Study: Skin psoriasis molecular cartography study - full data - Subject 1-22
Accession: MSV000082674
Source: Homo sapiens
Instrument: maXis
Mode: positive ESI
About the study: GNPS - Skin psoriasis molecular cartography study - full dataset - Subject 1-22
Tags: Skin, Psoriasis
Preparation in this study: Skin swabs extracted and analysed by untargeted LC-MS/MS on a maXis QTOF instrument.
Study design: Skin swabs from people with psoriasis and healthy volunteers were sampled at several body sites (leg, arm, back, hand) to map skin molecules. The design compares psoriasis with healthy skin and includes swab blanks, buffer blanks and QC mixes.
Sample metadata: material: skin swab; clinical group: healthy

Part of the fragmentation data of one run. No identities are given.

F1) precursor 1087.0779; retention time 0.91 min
pk 163.0410 50
pk 165.9180 69
pk 166.0894 319
pk 167.0419 238
pk 167.0909 66
pk 168.0365 229
pk 171.0641 47
pk 250.1091 26
pk 321.9194 35
pk 411.9449 56
pk 454.9270 56
pk 565.9552 29
pk 565.9871 44
pk 567.9723 81
pk 644.0073 66
pk 650.6714 38
pk 657.9418 33
pk 678.9821 24
pk 739.7031 37
pk 789.9977 85
pk 803.8683 33
pk 922.0134 1000
pk 923.0078 128
pk 923.0608 27
pk 923.9954 38
pk 945.0299 40

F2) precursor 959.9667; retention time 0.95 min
pk 331.2026 178
pk 339.8323 163
pk 424.7946 152
pk 539.9794 178
pk 604.5652 85
pk 620.8102 152
pk 622.0363 193
pk 703.2116 119
pk 814.7061 130
pk 899.8649 119
pk 959.9673 1000

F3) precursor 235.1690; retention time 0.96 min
pk 86.0963 394
pk 158.0611 1000
pk 179.1116 885
pk 208.0025 820

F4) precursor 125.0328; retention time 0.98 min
pk 84.9586 1000
pk 97.0084 692
pk 102.9690 660

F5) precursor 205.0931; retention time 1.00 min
pk 100.9301 96
pk 116.9638 115
pk 118.0591 103
pk 146.0634 202
pk 159.0892 181
pk 169.0923 71
pk 176.9758 112
pk 181.9523 73
pk 185.9664 71
pk 188.0706 1000
pk 189.0684 127
pk 189.2137 28

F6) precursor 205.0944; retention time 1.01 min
pk 170.0602 301
pk 188.0689 1000
pk 188.2278 24
pk 189.0686 208

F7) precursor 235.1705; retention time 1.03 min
pk 86.0984 1000
pk 117.0959 446
pk 191.0812 570
pk 217.1201 570
pk 218.0445 496
pk 224.0413 380

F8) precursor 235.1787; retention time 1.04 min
pk 99.9833 379
pk 113.9653 509
pk 125.0308 621
pk 176.9654 354
pk 210.9544 397
pk 217.1030 1000

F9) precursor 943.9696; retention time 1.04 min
pk 492.8483 619
pk 654.8347 1000

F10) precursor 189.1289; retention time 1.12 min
pk 98.9855 333
pk 102.9695 1000
pk 132.0972 213
pk 143.1230 586
pk 144.1199 813
pk 146.0576 747
pk 155.9704 467
pk 166.9775 907
pk 170.0621 613

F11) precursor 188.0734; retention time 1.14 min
pk 132.1047 89
pk 142.1598 204
pk 144.0791 137
pk 159.9681 140
pk 163.9594 198
pk 182.9222 84
pk 183.0200 101
pk 188.0720 1000

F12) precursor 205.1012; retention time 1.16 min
pk 90.9798 58
pk 146.0603 45
pk 159.0706 91
pk 159.0955 72
pk 159.9764 58
pk 161.0946 41
pk 182.9505 60
pk 188.0695 1000
pk 189.0730 137
pk 189.1064 57
pk 196.1442 88

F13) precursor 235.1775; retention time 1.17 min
pk 86.0938 128
pk 87.1016 31
pk 106.0723 42
pk 131.0854 38
pk 163.0228 31
pk 165.0916 41
pk 173.0823 37
pk 217.1060 22
pk 229.9393 25
pk 235.1792 1000

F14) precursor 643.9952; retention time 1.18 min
pk 346.9062 1000
pk 468.8636 574
pk 518.9157 353
pk 545.8061 265

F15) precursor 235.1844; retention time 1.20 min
pk 86.0962 1000
pk 209.1399 201
pk 211.9117 182

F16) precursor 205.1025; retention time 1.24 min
pk 117.0684 31
pk 118.0612 30
pk 128.9492 66
pk 146.0631 130
pk 147.0642 28
pk 159.9612 40
pk 170.0832 85
pk 181.9501 45
pk 187.0032 75
pk 188.0701 1000
pk 189.0740 232

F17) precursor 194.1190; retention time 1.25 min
pk 105.0563 191
pk 128.9898 223
pk 135.0419 118
pk 149.0569 166
pk 153.0751 45
pk 166.0920 150
pk 167.9704 140
pk 194.1169 1000

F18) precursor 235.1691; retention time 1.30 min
pk 86.0951 1000
pk 120.0838 77
pk 125.0354 258
pk 194.9383 251
pk 206.0099 233

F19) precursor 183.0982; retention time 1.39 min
pk 97.9697 38
pk 115.9813 170
pk 125.0346 144
pk 147.9707 117
pk 159.9684 1000
pk 160.9639 103
pk 162.9182 29
pk 165.0883 86
pk 177.9821 122
pk 178.9710 96
pk 183.1008 657

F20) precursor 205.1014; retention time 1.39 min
pk 118.0612 74
pk 146.0567 64
pk 147.0617 66
pk 165.0005 69
pk 165.1103 38
pk 170.0567 104
pk 183.9879 36
pk 188.0712 1000
pk 189.0751 117
pk 205.0986 263

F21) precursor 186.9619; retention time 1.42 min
pk 114.9678 712
pk 128.1018 775
pk 141.1029 175
pk 146.9611 638
pk 163.1091 562
pk 177.0180 962
pk 181.9482 1000

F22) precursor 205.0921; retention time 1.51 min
pk 103.0456 24
pk 145.9311 37
pk 170.0586 108
pk 188.0708 1000
pk 189.0651 75
pk 201.9786 29
pk 205.0959 172

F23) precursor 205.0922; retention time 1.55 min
pk 146.0581 148
pk 148.9714 56
pk 162.0000 50
pk 170.0607 72
pk 188.0703 1000
pk 189.0717 157
pk 189.1110 21

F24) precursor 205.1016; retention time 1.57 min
pk 132.0771 61
pk 139.1134 34
pk 146.0627 71
pk 170.0664 46
pk 181.0083 36
pk 188.0693 1000
pk 189.0711 145
pk 205.0990 305

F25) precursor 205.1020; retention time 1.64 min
pk 116.0050 84
pk 118.0667 49
pk 146.0596 115
pk 146.1223 34
pk 178.9977 55
pk 187.1003 63
pk 188.0702 1000
pk 189.0720 189

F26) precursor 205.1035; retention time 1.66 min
pk 91.9541 48
pk 118.0688 28
pk 132.0800 42
pk 146.0611 99
pk 159.0929 140
pk 167.0548 44
pk 170.0557 38
pk 186.9103 46
pk 188.0696 1000
pk 188.1153 24
pk 188.8961 40
pk 189.0731 106
pk 190.0170 28
pk 205.1008 222

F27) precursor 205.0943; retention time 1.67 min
pk 97.9691 55
pk 118.0744 55
pk 132.0780 58
pk 146.0650 162
pk 158.0059 69
pk 186.9224 46
pk 188.0703 1000
pk 189.0768 85
pk 205.0958 239

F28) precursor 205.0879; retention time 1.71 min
pk 146.0601 105
pk 159.0861 25
pk 162.1033 22
pk 187.9035 28
pk 188.0700 1000
pk 189.0532 20
pk 189.0745 59

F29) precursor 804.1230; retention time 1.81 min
pk 181.0906 118
pk 183.0988 1000
pk 184.1027 137
pk 250.1888 95
pk 316.9714 104
pk 369.2451 148
pk 400.8764 104
pk 449.0002 106
pk 487.6577 137
pk 494.0789 92
pk 531.7690 50
pk 583.0139 84
pk 613.9992 84
pk 636.6846 73
pk 643.9210 56
pk 643.9954 73
pk 649.4556 48
pk 706.9749 64

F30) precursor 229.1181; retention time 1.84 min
pk 100.9319 161
pk 114.9706 194
pk 116.0717 607
pk 118.0898 117
pk 131.0662 155
pk 142.9607 38
pk 183.1187 431
pk 183.1558 144
pk 188.0920 141
pk 189.0852 161
pk 211.1313 144
pk 229.1153 1000
